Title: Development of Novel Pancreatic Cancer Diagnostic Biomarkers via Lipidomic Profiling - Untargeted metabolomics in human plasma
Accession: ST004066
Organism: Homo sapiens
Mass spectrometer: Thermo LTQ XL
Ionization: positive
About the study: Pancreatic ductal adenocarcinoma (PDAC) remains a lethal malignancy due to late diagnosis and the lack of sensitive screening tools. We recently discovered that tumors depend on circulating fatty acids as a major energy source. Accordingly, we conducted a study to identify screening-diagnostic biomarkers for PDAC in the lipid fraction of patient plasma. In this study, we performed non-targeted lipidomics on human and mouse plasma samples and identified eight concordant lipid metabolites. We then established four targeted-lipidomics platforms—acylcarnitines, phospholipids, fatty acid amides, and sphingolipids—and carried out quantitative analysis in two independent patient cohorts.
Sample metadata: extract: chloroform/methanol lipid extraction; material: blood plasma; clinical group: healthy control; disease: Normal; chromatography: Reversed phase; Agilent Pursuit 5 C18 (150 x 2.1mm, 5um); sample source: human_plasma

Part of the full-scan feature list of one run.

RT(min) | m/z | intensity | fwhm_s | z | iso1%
8.45 | 279.157 | 1.7e5 | 5 | - | -
8.59 | 272.293 | 3.7e5 | 35 | - | -
8.59 | 115.014 | 2.1e5 | 10 | - | -
8.60 | 370.353 | 2.1e5 | 2 | - | -
8.61 | 647.456 | 2.2e5 | 5 | - | -
8.74 | 509.546 | 4.4e5 | 10 | - | -
8.77 | 508.543 | 1.2e6 | 10 | - | -
8.87 | 466.495 | 3.6e5 | 7 | - | -
8.88 | 369.349 | 7.9e5 | 25 | 1 | 28
8.94 | 171.098 | 1.6e5 | 6 | - | -
8.98 | 157.061 | 1.7e5 | 9 | - | -
9.02 | 813.682 | 3.9e5 | 12 | 1 | 49
9.02 | 104.114 | 1.6e5 | 12 | - | -
9.03 | 787.665 | 3.3e5 | 11 | 1 | 49
9.18 | 157.061 | 2.0e5 | 11 | - | -
9.18 | 115.014 | 2.4e5 | 25 | - | -
9.18 | 100.998 | 1.9e5 | 21 | - | -
9.23 | 171.098 | 1.8e5 | 29 | - | -
9.35 | 463.445 | 5.5e5 | 11 | - | -
9.48 | 199.168 | 1.6e5 | 8 | - | -
9.52 | 391.282 | 2.3e5 | 50 | - | -
9.52 | 276.215 | 1.9e5 | 20 | - | -
9.59 | 115.014 | 2.6e5 | 27 | - | -
9.59 | 157.061 | 2.0e5 | 15 | - | -
9.65 | 100.998 | 1.9e5 | 13 | - | -
9.71 | 104.114 | 2.0e5 | 4 | - | -
9.97 | 270.314 | 2.3e6 | 24 | 1 | 19
10.06 | 536.574 | 4.2e5 | 10 | - | -
10.22 | 494.527 | 4.3e5 | 9 | - | -
10.25 | 286.309 | 5.4e6 | 23 | 1 | 18
10.30 | 391.282 | 2.0e5 | 6 | - | -
10.47 | 815.697 | 2.4e5 | 7 | - | -
10.53 | 104.114 | 2.0e5 | 8 | - | -
10.54 | 149.116 | 1.6e5 | 12 | - | -
10.57 | 157.061 | 1.7e5 | 4 | - | -
10.71 | 650.641 | 2.0e5 | 5 | - | -
10.75 | 100.998 | 1.8e5 | 4 | - | -
10.85 | 391.282 | 2.1e5 | 25 | - | -
11.00 | 298.345 | 1.9e5 | 7 | - | -
11.27 | 391.282 | 2.0e5 | 6 | - | -
11.29 | 157.061 | 2.1e5 | 4 | - | -
11.41 | 369.349 | 8.0e5 | 19 | - | -
11.41 | 709.550 | 2.5e5 | 9 | - | -
11.42 | 301.214 | 3.0e5 | 12 | - | -
11.64 | 226.950 | 3.4e5 | 99 | - | -
11.64 | 158.963 | 3.2e5 | 91 | - | -
11.65 | 391.282 | 2.3e5 | 8 | - | -
11.74 | 100.998 | 2.1e5 | 9 | - | -
11.79 | 367.334 | 3.0e5 | 15 | - | -
11.85 | 157.061 | 2.4e5 | 21 | - | -
11.92 | 258.278 | 4.4e5 | 96 | - | -
12.01 | 522.558 | 4.7e5 | 12 | - | -
12.06 | 157.061 | 2.3e5 | 25 | - | -
12.55 | 369.349 | 1.1e6 | 39 | - | -
12.61 | 367.334 | 2.6e6 | 19 | 1 | 27
12.61 | 370.353 | 3.5e5 | 27 | - | -
12.64 | 279.231 | 3.3e5 | 14 | - | -
12.69 | 687.566 | 3.5e5 | 16 | - | -
13.07 | 157.061 | 2.4e5 | 29 | - | -
13.19 | 391.282 | 2.0e5 | 8 | - | -
13.46 | 391.282 | 2.1e5 | 11 | - | -
14.16 | 353.265 | 2.6e5 | 74 | - | -
14.17 | 195.035 | 2.5e5 | 88 | - | -
14.18 | 534.528 | 3.7e5 | 12 | - | -
14.23 | 533.524 | 1.2e6 | 15 | - | -
14.23 | 410.470 | 2.7e5 | 18 | - | -
14.29 | 550.590 | 4.1e5 | 13 | - | -
14.64 | 353.265 | 2.8e5 | 93 | - | -
14.68 | 209.051 | 9.2e5 | 493 | - | -
14.68 | 282.174 | 2.5e5 | 69 | - | -
14.97 | 260.192 | 2.6e5 | 42 | - | -
15.65 | 282.174 | 2.0e5 | 4 | - | -
15.66 | 260.192 | 2.0e5 | 4 | - | -
15.90 | 353.264 | 2.0e5 | 6 | - | -
16.07 | 353.264 | 1.9e5 | 3 | - | -
16.10 | 260.192 | 2.1e5 | 17 | - | -
16.14 | 282.174 | 1.9e5 | 4 | - | -
16.23 | 260.192 | 1.9e5 | 4 | - | -
16.38 | 260.192 | 2.2e5 | 5 | - | -
16.67 | 353.264 | 2.3e5 | 17 | - | -
16.75 | 309.202 | 1.9e5 | 6 | - | -
16.87 | 282.174 | 2.2e5 | 48 | - | -
16.96 | 115.014 | 4.2e5 | 288 | - | -
16.97 | 143.045 | 8.7e5 | 288 | - | -
16.97 | 171.098 | 3.6e5 | 419 | - | -
16.99 | 157.061 | 3.8e5 | 236 | - | -
16.99 | 100.998 | 3.5e5 | 266 | - | -
17.03 | 185.092 | 1.4e6 | 261 | - | -
17.14 | 438.501 | 3.2e5 | 22 | - | -
17.32 | 195.035 | 5.7e5 | 21 | - | -
17.57 | 226.950 | 4.3e6 | 15 | - | -
17.57 | 158.963 | 3.6e6 | 15 | - | -
17.57 | 90.976 | 3.0e6 | 15 | - | -
17.57 | 294.937 | 9.3e5 | 15 | - | -
17.58 | 157.083 | 1.2e6 | 239 | - | -
17.58 | 83.046 | 4.7e6 | 16 | - | -
17.62 | 281.171 | 1.8e6 | 426 | - | -
17.62 | 362.924 | 7.1e5 | 15 | - | -
17.78 | 163.027 | 8.6e5 | 3 | - | -
17.79 | 205.074 | 1.9e7 | 7 | 1 | 7
17.79 | 145.016 | 1.5e7 | 7 | - | -
17.79 | 191.022 | 2.8e6 | 7 | - | -
17.79 | 161.065 | 1.7e6 | 6 | - | -
17.79 | 177.042 | 1.6e6 | 7 | - | -
17.79 | 274.974 | 1.5e6 | 6 | - | -
17.79 | 189.096 | 1.0e7 | 6 | 1 | 12
17.79 | 129.039 | 2.1e6 | 6 | - | -
17.91 | 152.946 | 4.4e5 | 11 | - | -
17.93 | 121.121 | 3.6e7 | 38 | - | -
18.04 | 199.168 | 3.4e5 | 5 | - | -
18.15 | 185.116 | 3.7e5 | 27 | - | -
18.23 | 121.121 | 3.8e7 | 14 | - | -
18.47 | 121.121 | 4.2e7 | 20 | - | -
18.51 | 199.168 | 4.1e5 | 32 | - | -
18.51 | 103.111 | 2.1e7 | 78 | - | -
18.71 | 121.121 | 3.9e7 | 6 | - | -
18.75 | 121.121 | 3.6e7 | 4 | - | -
19.13 | 152.946 | 3.3e5 | 6 | - | -
19.27 | 152.946 | 2.9e5 | 5 | - | -
19.71 | 152.946 | 3.0e5 | 4 | - | -
19.79 | 152.946 | 3.4e5 | 2 | - | -
